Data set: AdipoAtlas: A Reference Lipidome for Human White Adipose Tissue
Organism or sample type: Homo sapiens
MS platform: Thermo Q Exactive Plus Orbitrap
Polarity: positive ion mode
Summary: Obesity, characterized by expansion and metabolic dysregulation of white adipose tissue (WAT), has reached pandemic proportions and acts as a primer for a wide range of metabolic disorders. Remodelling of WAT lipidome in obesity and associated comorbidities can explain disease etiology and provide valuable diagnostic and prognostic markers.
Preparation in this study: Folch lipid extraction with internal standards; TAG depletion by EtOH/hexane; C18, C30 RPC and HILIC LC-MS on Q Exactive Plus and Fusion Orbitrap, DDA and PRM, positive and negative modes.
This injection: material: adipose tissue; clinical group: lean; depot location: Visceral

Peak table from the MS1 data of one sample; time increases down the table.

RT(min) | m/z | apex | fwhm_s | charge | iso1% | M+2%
18.94 | 184.073 | 1.2e6 | 9 | - | - | -
18.94 | 215.095 | 6.5e5 | 4 | - | - | -
18.95 | 605.584 | 1.4e6 | 8 | 1 | 34 | -
18.95 | 667.527 | 1.1e6 | 9 | 1 | 51 | 14
18.95 | 662.572 | 9.8e5 | 11 | 1 | 44 | -
18.95 | 732.590 | 7.9e5 | 17 | 1 | 42 | -
18.95 | 772.522 | 7.7e5 | 8 | 1 | 42 | -
18.95 | 570.547 | 6.3e5 | 6 | 1 | 31 | -
18.96 | 750.540 | 2.6e6 | 10 | 1 | 41 | 7
18.96 | 614.548 | 6.8e5 | 8 | 1 | 44 | -
18.96 | 592.566 | 6.4e5 | 9 | 1 | 46 | -
18.96 | 102.092 | 2.7e6 | 6 | - | - | -
18.97 | 603.496 | 2.6e6 | 9 | 1 | 38 | 9
18.99 | 214.095 | 1.2e6 | 3 | - | - | -
19.00 | 563.503 | 1.2e6 | 11 | 1 | 42 | -
19.00 | 629.511 | 1.1e6 | 10 | 1 | 42 | 13
19.01 | 141.000 | 4.6e6 | 3 | - | - | -
19.01 | 551.503 | 3.7e6 | 12 | - | - | -
19.01 | 212.074 | 2.3e6 | 331 | - | - | -
19.01 | 159.011 | 2.1e6 | 13 | - | - | -
19.01 | 607.470 | 8.1e5 | 9 | 1 | 46 | -
19.02 | 598.541 | 3.0e6 | 10 | 1 | 45 | 9
19.02 | 118.065 | 2.1e6 | 5 | - | - | -
19.02 | 214.084 | 1.4e6 | 13 | - | - | -
19.02 | 591.496 | 4.5e6 | 10 | 1 | 39 | -
19.02 | 835.657 | 9.8e5 | 11 | 1 | 21 | -
19.03 | 624.556 | 1.5e6 | 11 | 1 | 42 | -
19.05 | 149.023 | 2.2e6 | 7 | - | - | -
19.05 | 184.073 | 1.9e6 | 4 | - | - | -
19.06 | 299.258 | 1.0e6 | 12 | 1 | 25 | -
19.06 | 836.614 | 9.1e5 | 11 | 1 | 55 | -
19.07 | 815.635 | 4.2e6 | 15 | - | - | -
19.07 | 834.654 | 3.5e6 | 11 | - | - | -
19.07 | 942.694 | 2.3e6 | 8 | - | - | -
19.07 | 552.507 | 1.5e6 | 12 | 1 | 19 | -
19.07 | 814.677 | 8.6e5 | 13 | 1 | 14 | -
19.07 | 969.713 | 6.9e5 | 9 | 1 | 44 | -
19.07 | 327.289 | 6.9e5 | 12 | 1 | 29 | -
19.07 | 865.651 | 5.7e5 | 9 | 1 | 22 | -
19.08 | 159.011 | 2.2e6 | 13 | - | - | -
19.08 | 214.096 | 1.4e6 | 2 | - | - | -
19.08 | 759.609 | 6.9e5 | 18 | - | - | -
19.09 | 813.675 | 4.4e6 | 15 | - | - | -
19.09 | 102.092 | 2.3e6 | 10 | - | - | -
19.09 | 943.697 | 1.5e6 | 8 | 1 | 33 | -
19.09 | 968.710 | 1.1e6 | 9 | - | - | -
19.09 | 816.637 | 1.0e6 | 11 | - | - | -
19.09 | 864.647 | 9.1e5 | 14 | - | - | -
19.10 | 214.085 | 1.7e6 | 4 | - | - | -
19.10 | 214.095 | 1.4e6 | 2 | 1 | 11 | -
19.10 | 788.653 | 7.2e5 | 5 | - | - | -
19.10 | 588.547 | 5.7e5 | 12 | - | - | -
19.11 | 118.065 | 1.9e6 | 5 | - | - | -
19.12 | 762.646 | 1.2e6 | 11 | - | - | -
19.12 | 849.606 | 6.9e5 | 12 | - | - | -
19.13 | 758.605 | 1.6e6 | 27 | - | - | -
19.13 | 797.592 | 7.2e5 | 20 | - | - | -
19.14 | 214.095 | 1.3e6 | 7 | - | - | -
19.15 | 149.023 | 2.3e6 | 5 | - | - | -
19.16 | 184.073 | 3.8e6 | 12 | - | - | -
19.16 | 118.065 | 2.3e6 | 2 | - | - | -
19.16 | 212.074 | 2.1e6 | 6 | - | - | -
19.16 | 785.586 | 1.1e6 | 23 | - | - | -
19.16 | 788.655 | 1.1e6 | 5 | 1 | 49 | -
19.16 | 796.108 | 1.0e6 | 12 | 2 | 50 | -
19.16 | 788.578 | 9.9e5 | 14 | - | - | -
19.16 | 759.608 | 7.1e5 | 6 | - | - | -
19.17 | 811.099 | 1.2e6 | 17 | - | - | -
19.17 | 215.095 | 6.0e5 | 3 | - | - | -
19.18 | 214.084 | 1.5e6 | 5 | - | - | -
19.21 | 754.574 | 1.5e6 | 10 | 1 | 53 | 15
19.21 | 826.572 | 1.3e6 | 22 | 1 | 46 | -
19.22 | 548.504 | 3.3e6 | 11 | 1 | 39 | 7
19.22 | 214.095 | 1.5e6 | 12 | - | - | -
19.24 | 141.000 | 4.9e6 | 12 | - | - | -
19.26 | 807.634 | 2.9e6 | 37 | 1 | 63 | 17
19.26 | 784.582 | 2.5e6 | 23 | - | - | -
19.26 | 812.602 | 1.8e6 | 19 | - | - | -
19.26 | 879.588 | 1.5e6 | 23 | 1 | 30 | -
19.26 | 688.587 | 7.0e5 | 11 | - | - | -
19.26 | 788.585 | 6.1e5 | 11 | - | - | -
19.27 | 102.092 | 2.5e6 | 4 | - | - | -
19.27 | 149.023 | 2.1e6 | 4 | - | - | -
19.27 | 768.551 | 7.3e5 | 11 | 1 | 53 | -
19.28 | 746.569 | 4.6e6 | 10 | 1 | 46 | 10
19.28 | 223.096 | 1.3e6 | 21 | - | - | -
19.28 | 919.697 | 1.0e6 | 9 | 1 | 33 | -
19.28 | 103.956 | 9.1e5 | 17 | - | - | -
19.28 | 944.710 | 5.8e5 | 10 | 1 | 77 | 26
19.28 | 159.011 | 2.5e6 | 4 | - | - | -
19.30 | 102.092 | 1.7e6 | 3 | - | - | -
19.30 | 214.084 | 1.7e6 | 13 | - | - | -
19.31 | 159.011 | 2.4e6 | 5 | - | - | -
19.31 | 918.694 | 1.7e6 | 9 | - | - | -
19.32 | 118.065 | 2.1e6 | 19 | - | - | -
19.32 | 184.073 | 1.6e6 | 5 | - | - | -
19.32 | 171.149 | 9.7e5 | 160 | - | - | -
19.33 | 644.561 | 7.2e5 | 13 | - | - | -
19.34 | 878.585 | 2.7e6 | 24 | - | - | -
19.34 | 618.545 | 2.0e6 | 10 | 1 | 45 | 12
19.37 | 114.092 | 1.7e6 | 12 | - | - | -
19.39 | 177.055 | 2.7e6 | 93 | - | - | -
19.39 | 852.569 | 5.7e5 | 18 | - | - | -
19.40 | 149.023 | 2.1e6 | 7 | - | - | -
19.40 | 623.501 | 1.7e6 | 9 | 1 | 45 | -
19.40 | 121.123 | 1.1e6 | 40 | - | - | -
19.40 | 798.637 | 7.4e5 | 19 | - | - | -
19.41 | 159.011 | 2.0e6 | 3 | - | - | -
19.41 | 649.516 | 7.3e5 | 9 | 1 | 47 | -
19.42 | 149.023 | 2.4e6 | 6 | - | - | -
19.43 | 573.485 | 1.1e6 | 7 | 1 | 34 | -
19.43 | 236.071 | 6.7e5 | 13 | - | - | -
19.44 | 226.951 | 1.2e6 | 12 | - | - | -
19.44 | 311.258 | 5.8e5 | 13 | - | - | -
19.45 | 214.085 | 1.5e6 | 6 | - | - | -
19.45 | 568.530 | 7.5e5 | 11 | - | - | -
19.46 | 146.980 | 3.1e6 | 24 | - | - | -
19.46 | 223.096 | 1.4e6 | 10 | - | - | -
19.46 | 698.255 | 8.7e5 | 9 | 1 | 53 | -
19.47 | 103.956 | 9.8e5 | 45 | - | - | -
19.47 | 159.011 | 2.2e6 | 13 | - | - | -
19.47 | 821.650 | 9.2e5 | 10 | 1 | 56 | 13
19.49 | 141.000 | 5.0e6 | 8 | - | - | -
19.49 | 214.084 | 1.9e6 | 16 | - | - | -
19.49 | 160.023 | 7.8e5 | 87 | - | - | -
19.51 | 121.123 | 1.0e6 | 6 | - | - | -
19.53 | 118.065 | 2.0e6 | 3 | - | - | -
19.53 | 158.154 | 8.7e5 | 115 | - | - | -
19.55 | 102.092 | 2.7e6 | 17 | 1 | 11 | -
19.55 | 659.501 | 2.4e6 | 28 | 1 | 50 | 14
19.55 | 780.590 | 2.1e6 | 8 | 1 | 50 | 15
19.55 | 801.675 | 1.2e6 | 11 | - | - | -
19.55 | 936.705 | 7.9e5 | 8 | 1 | 75 | -
19.56 | 605.541 | 3.0e6 | 9 | - | - | -
19.56 | 831.694 | 1.3e6 | 10 | 1 | 59 | 19
19.56 | 711.514 | 7.3e5 | 4 | 1 | 37 | -
19.56 | 962.720 | 6.3e5 | 7 | 1 | 63 | -
19.56 | 570.546 | 5.9e5 | 12 | - | - | -
19.58 | 141.000 | 4.3e6 | 5 | - | - | -
19.58 | 1238.050 | 1.7e6 | 13 | - | - | -
19.59 | 645.533 | 3.3e6 | 11 | - | - | -
19.59 | 621.545 | 2.7e6 | 9 | 1 | 48 | 15
19.59 | 212.074 | 2.5e6 | 65 | - | - | -
19.59 | 624.555 | 2.0e6 | 9 | 1 | 47 | 11
19.59 | 662.511 | 1.9e6 | 13 | - | - | -
19.59 | 337.273 | 1.6e6 | 13 | - | - | -
19.60 | 648.543 | 1.5e6 | 11 | - | - | -
19.60 | 620.561 | 9.8e5 | 9 | 1 | 41 | -
19.60 | 214.095 | 1.8e6 | 14 | - | - | -
19.60 | 668.530 | 1.1e6 | 11 | - | - | -
19.60 | 341.305 | 7.9e5 | 11 | - | - | -
19.61 | 340.293 | 4.3e6 | 9 | - | - | -
19.61 | 588.547 | 1.9e6 | 10 | - | - | -
19.61 | 1242.063 | 1.2e6 | 11 | 1 | 37 | 21
19.61 | 160.023 | 7.9e5 | 10 | - | - | -
19.61 | 1267.075 | 6.1e5 | 9 | - | - | -
19.62 | 141.000 | 5.3e6 | 2 | - | - | -
19.62 | 569.514 | 1.2e6 | 11 | 1 | 46 | 13
19.64 | 986.720 | 1.8e6 | 8 | 1 | 67 | -
19.64 | 612.530 | 9.9e5 | 8 | - | - | -
19.64 | 663.514 | 7.1e5 | 11 | - | - | -
19.65 | 594.545 | 4.6e6 | 10 | 1 | 44 | 9
19.65 | 633.485 | 4.4e6 | 17 | 1 | 41 | -
19.65 | 667.527 | 2.4e6 | 13 | - | - | -
19.65 | 1239.053 | 1.5e6 | 13 | 1 | 43 | 104
19.65 | 685.498 | 1.4e6 | 13 | - | - | -
19.65 | 552.571 | 1.3e6 | 9 | 1 | 46 | -
19.65 | 776.616 | 8.6e5 | 16 | - | - | -
19.65 | 341.296 | 6.4e5 | 9 | - | - | -
19.65 | 825.684 | 5.8e5 | 18 | 1 | 62 | -
19.66 | 1212.034 | 2.9e6 | 12 | 1 | 87 | 36
19.66 | 761.653 | 2.4e6 | 15 | 1 | 41 | 13
19.66 | 159.011 | 2.3e6 | 8 | - | - | -
19.66 | 1186.018 | 1.3e6 | 12 | 1 | 73 | -
19.66 | 599.501 | 9.7e5 | 10 | - | - | -
19.66 | 508.509 | 1.0e6 | 9 | 1 | 32 | -
19.66 | 565.519 | 6.8e5 | 23 | 1 | 47 | -
19.69 | 118.065 | 2.3e6 | 17 | - | - | -
19.70 | 149.023 | 2.3e6 | 3 | - | - | -
19.70 | 600.556 | 1.4e6 | 11 | 1 | 38 | -
19.70 | 630.618 | 1.3e6 | 16 | 1 | 42 | -
19.72 | 102.092 | 1.8e6 | 6 | - | - | -
19.73 | 832.240 | 1.7e6 | 10 | - | - | -
19.73 | 665.591 | 8.5e5 | 11 | 1 | 18 | -
19.75 | 600.569 | 3.2e6 | 8 | 1 | 44 | -
19.75 | 833.241 | 1.2e6 | 9 | 1 | 81 | -
19.75 | 159.030 | 1.1e6 | 52 | - | - | -
19.75 | 607.470 | 6.7e5 | 16 | - | - | -
19.76 | 141.000 | 5.0e6 | 8 | - | - | -
19.76 | 149.023 | 2.4e6 | 6 | - | - | -
19.76 | 664.588 | 1.8e6 | 12 | - | - | -
19.76 | 223.096 | 1.6e6 | 49 | - | - | -
19.77 | 214.095 | 1.4e6 | 13 | - | - | -
19.79 | 159.011 | 2.2e6 | 8 | - | - | -
19.79 | 473.320 | 6.0e5 | 11 | 1 | 47 | -
19.79 | 669.543 | 1.9e6 | 9 | 1 | 53 | 12
19.79 | 604.603 | 8.0e5 | 8 | - | - | -
19.80 | 102.092 | 3.1e6 | 5 | - | - | -
19.80 | 184.073 | 7.5e5 | 20 | - | - | -
19.81 | 795.634 | 1.9e6 | 15 | 1 | 44 | -
19.85 | 774.627 | 7.6e5 | 9 | - | - | -
19.85 | 994.716 | 5.7e5 | 9 | 1 | 62 | -
19.85 | 800.671 | 4.4e6 | 17 | - | - | -
19.85 | 821.650 | 2.2e6 | 13 | - | - | -
19.85 | 114.092 | 1.7e6 | 9 | - | - | -
19.85 | 226.951 | 1.4e6 | 20 | - | - | -
19.85 | 752.556 | 1.4e6 | 9 | 1 | 48 | 10
19.85 | 803.635 | 6.5e5 | 18 | 1 | 26 | -
19.87 | 141.000 | 5.1e6 | 13 | - | - | -
19.87 | 149.023 | 2.4e6 | 10 | - | - | -
19.87 | 288.922 | 6.0e5 | 19 | - | - | -
19.89 | 146.980 | 3.1e6 | 137 | - | - | -
19.90 | 214.096 | 1.2e6 | 3 | - | - | -
19.91 | 631.527 | 1.8e6 | 9 | 1 | 39 | 10
19.91 | 164.013 | 1.0e6 | 115 | - | - | -
19.92 | 668.595 | 4.9e6 | 8 | 1 | 41 | 12
19.92 | 646.613 | 2.8e6 | 9 | 1 | 47 | 12
19.92 | 102.092 | 2.4e6 | 8 | - | - | -
19.92 | 605.511 | 1.4e6 | 12 | 1 | 46 | -
19.92 | 802.632 | 1.3e6 | 17 | - | - | -
19.92 | 626.572 | 1.3e6 | 10 | 1 | 41 | -
19.92 | 794.603 | 1.2e6 | 13 | - | - | -
19.92 | 822.654 | 9.9e5 | 13 | 1 | 30 | -
19.92 | 850.668 | 9.8e5 | 17 | - | - | -
19.92 | 628.602 | 7.4e5 | 10 | 1 | 62 | -
19.92 | 747.609 | 6.0e5 | 19 | - | - | -
19.93 | 177.055 | 2.8e6 | 42 | - | - | -
19.93 | 159.011 | 2.3e6 | 7 | - | - | -
19.93 | 160.023 | 7.2e5 | 20 | - | - | -
19.96 | 746.605 | 1.2e6 | 21 | - | - | -
19.96 | 158.154 | 9.2e5 | 20 | - | - | -
19.97 | 214.095 | 1.4e6 | 8 | 1 | 10 | -
19.98 | 214.085 | 1.5e6 | 8 | - | - | -
19.98 | 616.564 | 6.9e5 | 9 | - | - | -
19.98 | 214.084 | 1.4e6 | 10 | - | - | -
20.00 | 149.023 | 2.1e6 | 4 | - | - | -
20.01 | 159.011 | 2.2e6 | 4 | - | - | -
20.03 | 903.653 | 3.2e6 | 18 | 1 | 53 | 15
20.03 | 184.073 | 2.9e6 | 4 | - | - | -
20.03 | 851.640 | 1.8e6 | 16 | - | - | -
20.03 | 824.652 | 1.3e6 | 14 | 1 | 51 | -
20.03 | 540.293 | 6.4e5 | 5 | 1 | 23 | -
20.03 | 817.696 | 6.1e5 | 13 | - | - | -
20.04 | 774.637 | 5.6e6 | 13 | 1 | 46 | 11
20.04 | 114.092 | 1.5e6 | 5 | - | - | -
20.04 | 1242.506 | 6.1e5 | 10 | 1 | 66 | -
20.05 | 594.582 | 1.2e6 | 10 | 1 | 43 | 13
20.05 | 813.723 | 6.8e5 | 8 | 1 | 54 | -
20.05 | 756.589 | 5.8e5 | 13 | 1 | 48 | -
20.06 | 813.644 | 9.3e5 | 11 | - | - | -
20.07 | 141.000 | 4.7e6 | 10 | - | - | -
20.07 | 118.065 | 2.1e6 | 22 | - | - | -
20.07 | 214.094 | 1.3e6 | 11 | - | - | -
20.08 | 159.030 | 1.1e6 | 3 | - | - | -
20.09 | 184.073 | 2.9e6 | 4 | - | - | -
20.09 | 836.167 | 1.7e6 | 13 | - | - | -
20.09 | 1242.005 | 5.9e5 | 10 | - | - | -
20.12 | 114.092 | 1.9e6 | 7 | - | - | -
20.13 | 214.095 | 1.6e6 | 12 | - | - | -
20.15 | 144.982 | 5.5e6 | 7 | - | - | -
20.15 | 748.621 | 4.8e6 | 18 | 1 | 44 | 13
20.15 | 970.725 | 2.5e6 | 7 | 1 | 65 | 21
20.15 | 620.597 | 1.3e6 | 8 | 1 | 47 | 13
20.15 | 920.710 | 1.2e6 | 8 | 1 | 68 | 21
20.15 | 852.643 | 9.3e5 | 14 | - | - | -
20.15 | 426.319 | 7.7e5 | 13 | - | - | -
20.15 | 642.579 | 6.8e5 | 9 | 1 | 44 | -
20.17 | 832.663 | 7.0e5 | 7 | 1 | 65 | 21
20.17 | 766.655 | 6.5e5 | 15 | - | - | -
20.18 | 214.084 | 1.5e6 | 8 | - | - | -
20.19 | 149.023 | 2.4e6 | 8 | - | - | -
20.19 | 184.073 | 1.9e6 | 3 | - | - | -
20.19 | 614.572 | 5.8e5 | 11 | 1 | 48 | -
20.20 | 144.982 | 5.5e6 | 4 | - | - | -
20.20 | 118.065 | 2.1e6 | 4 | - | - | -
20.22 | 141.000 | 5.0e6 | 6 | - | - | -
20.23 | 159.011 | 2.3e6 | 7 | - | - | -
20.23 | 114.092 | 1.5e6 | 5 | - | - | -
20.24 | 149.023 | 2.2e6 | 3 | - | - | -
20.24 | 159.030 | 1.1e6 | 12 | - | - | -
20.26 | 118.065 | 2.1e6 | 4 | - | - | -
20.26 | 592.603 | 8.8e5 | 8 | 1 | 45 | -
20.28 | 214.095 | 1.5e6 | 18 | 1 | 10 | 7
20.28 | 823.661 | 7.5e5 | 13 | - | - | -
20.30 | 141.000 | 4.9e6 | 5 | - | - | -
20.30 | 159.011 | 2.4e6 | 5 | - | - | -
20.31 | 149.023 | 2.3e6 | 9 | - | - | -
20.31 | 114.092 | 1.5e6 | 4 | - | - | -
20.31 | 822.658 | 1.2e6 | 15 | 2 | 86 | -
20.32 | 102.092 | 3.1e6 | 4 | - | - | -
20.32 | 184.073 | 3.0e6 | 9 | - | - | -
20.32 | 816.647 | 2.6e6 | 16 | 1 | 55 | 14
20.32 | 825.624 | 1.2e6 | 15 | 1 | 53 | -
20.33 | 947.729 | 8.4e5 | 10 | 1 | 36 | -
20.34 | 810.152 | 1.0e6 | 13 | - | - | -
20.35 | 144.982 | 5.6e6 | 3 | - | - | -
20.35 | 828.703 | 1.2e6 | 17 | 1 | 29 | -
20.35 | 219.174 | 7.3e5 | 105 | - | - | -
20.36 | 118.065 | 2.1e6 | 6 | - | - | -
20.37 | 214.084 | 1.7e6 | 16 | - | - | -
20.37 | 508.545 | 1.6e6 | 10 | 1 | 39 | -
20.37 | 946.725 | 1.5e6 | 11 | - | - | -
20.37 | 125.986 | 1.2e6 | 128 | - | - | -
20.40 | 214.094 | 1.0e6 | 3 | - | - | -
20.42 | 184.073 | 2.0e6 | 5 | - | - | -
20.42 | 114.092 | 1.7e6 | 10 | - | - | -
20.42 | 791.635 | 5.8e5 | 13 | - | - | -
20.43 | 877.638 | 2.5e6 | 17 | 1 | 46 | 16
20.43 | 827.699 | 2.4e6 | 32 | - | - | -
20.43 | 806.647 | 9.3e5 | 9 | 1 | 53 | 20
20.43 | 849.681 | 6.1e5 | 25 | 1 | 61 | 14
20.44 | 118.065 | 2.0e6 | 3 | - | - | -
20.44 | 790.632 | 1.1e6 | 19 | - | - | -
20.47 | 149.023 | 2.4e6 | 4 | - | - | -
20.49 | 141.000 | 5.5e6 | 6 | - | - | -
20.49 | 103.956 | 1.0e6 | 50 | - | - | -
20.51 | 159.030 | 1.1e6 | 21 | - | - | -
20.51 | 160.023 | 7.3e5 | 38 | - | - | -
20.52 | 149.023 | 2.4e6 | 5 | - | - | -
20.52 | 102.092 | 2.3e6 | 6 | - | - | -
20.52 | 339.289 | 1.4e6 | 18 | 1 | 28 | -
20.52 | 906.259 | 8.2e5 | 9 | 1 | 87 | 69
20.52 | 540.293 | 6.8e5 | 12 | 1 | 31 | -
20.52 | 838.686 | 6.8e5 | 11 | - | - | -
20.52 | 240.268 | 6.1e5 | 12 | - | - | -
20.54 | 214.084 | 1.5e6 | 11 | - | - | -
20.55 | 596.561 | 1.9e6 | 9 | 1 | 41 | 8
20.56 | 226.951 | 1.6e6 | 10 | - | - | -
20.56 | 223.096 | 1.5e6 | 14 | - | - | -
20.56 | 617.490 | 6.3e5 | 9 | 1 | 48 | -
20.56 | 102.092 | 2.7e6 | 3 | - | - | -
20.56 | 601.516 | 2.6e6 | 9 | 1 | 40 | -
20.56 | 159.011 | 2.3e6 | 6 | - | - | -
20.56 | 816.704 | 2.2e6 | 12 | - | - | -
20.56 | 114.092 | 1.8e6 | 7 | - | - | -
20.56 | 158.154 | 9.5e5 | 33 | - | - | -
20.58 | 141.000 | 4.8e6 | 5 | - | - | -
20.58 | 214.095 | 1.7e6 | 7 | 1 | 11 | -
20.59 | 575.501 | 1.1e6 | 9 | 1 | 42 | 6
20.60 | 815.700 | 3.4e6 | 13 | - | - | -
20.60 | 313.274 | 8.1e5 | 16 | 1 | 23 | -
20.61 | 671.558 | 3.3e6 | 9 | 1 | 43 | 9
20.61 | 670.589 | 7.4e5 | 9 | - | - | -
20.61 | 817.706 | 5.7e5 | 16 | 1 | 21 | -
20.62 | 149.023 | 2.5e6 | 6 | - | - | -
20.62 | 223.096 | 1.5e6 | 3 | - | - | -
20.62 | 631.566 | 6.6e5 | 8 | 1 | 40 | -
20.62 | 687.532 | 5.8e5 | 11 | 1 | 48 | -
20.62 | 666.603 | 2.7e6 | 10 | 1 | 44 | 11
20.62 | 125.986 | 1.2e6 | 21 | - | - | -
20.62 | 964.736 | 6.0e5 | 8 | - | - | -
20.65 | 603.532 | 1.8e6 | 11 | 1 | 42 | 7
20.65 | 114.092 | 1.7e6 | 7 | - | - | -
20.65 | 656.595 | 1.2e6 | 8 | 1 | 42 | 11
20.65 | 634.613 | 9.4e5 | 8 | 1 | 39 | -
20.68 | 226.951 | 2.1e6 | 15 | - | - | -
20.68 | 577.517 | 1.1e6 | 10 | 1 | 46 | -
20.68 | 598.577 | 9.1e5 | 10 | 1 | 51 | -
20.68 | 1268.097 | 5.7e5 | 8 | - | - | -
20.69 | 605.550 | 4.6e6 | 9 | 1 | 41 | 11
20.69 | 661.516 | 2.6e6 | 11 | 1 | 43 | -
20.69 | 118.065 | 2.1e6 | 28 | - | - | -
20.69 | 579.535 | 2.0e6 | 11 | - | - | -
20.69 | 572.561 | 6.8e5 | 9 | 1 | 40 | -
20.71 | 214.085 | 1.9e6 | 22 | - | - | -
20.73 | 223.096 | 1.6e6 | 11 | - | - | -
20.73 | 580.538 | 9.2e5 | 9 | 1 | 21 | -
20.74 | 177.055 | 3.0e6 | 38 | - | - | -
20.74 | 159.011 | 2.4e6 | 7 | - | - | -
20.74 | 214.085 | 1.6e6 | 9 | - | - | -
20.74 | 620.530 | 1.5e6 | 11 | 1 | 20 | -
20.74 | 341.305 | 8.9e5 | 11 | 1 | 28 | -
20.74 | 635.501 | 7.1e5 | 11 | - | - | -
20.75 | 141.000 | 5.1e6 | 10 | - | - | -
20.76 | 619.527 | 4.0e6 | 12 | - | - | -
20.76 | 121.123 | 1.2e6 | 15 | - | - | -
20.76 | 164.013 | 9.5e5 | 19 | - | - | -
20.76 | 580.603 | 7.2e5 | 10 | 1 | 38 | -
20.77 | 627.532 | 6.0e5 | 10 | - | - | -
20.78 | 614.572 | 2.8e6 | 11 | 1 | 40 | -
20.80 | 628.600 | 4.7e6 | 9 | 1 | 45 | 11
20.80 | 644.574 | 6.1e5 | 8 | 1 | 62 | -
20.81 | 789.685 | 2.1e6 | 13 | 1 | 50 | -
20.84 | 159.011 | 2.6e6 | 5 | - | - | -
20.84 | 102.092 | 2.4e6 | 5 | - | - | -
20.85 | 223.096 | 1.6e6 | 3 | - | - | -
20.85 | 811.667 | 6.0e5 | 16 | - | - | -
20.86 | 159.030 | 1.1e6 | 45 | - | - | -
20.88 | 649.632 | 2.2e6 | 9 | 1 | 23 | -
20.88 | 114.092 | 1.7e6 | 11 | - | - | -
20.89 | 159.011 | 2.4e6 | 5 | - | - | -
20.91 | 648.629 | 4.4e6 | 9 | - | - | -
20.91 | 102.092 | 3.6e6 | 7 | - | - | -
20.91 | 630.618 | 1.2e6 | 8 | 1 | 50 | -
20.91 | 820.663 | 7.1e5 | 9 | 1 | 60 | 12
20.91 | 804.694 | 6.0e5 | 14 | 1 | 22 | -
20.93 | 223.096 | 1.7e6 | 7 | - | - | -
20.93 | 686.584 | 8.8e5 | 10 | 1 | 51 | -
20.94 | 803.690 | 3.2e6 | 14 | - | - | -
20.94 | 114.092 | 1.7e6 | 8 | - | - | -
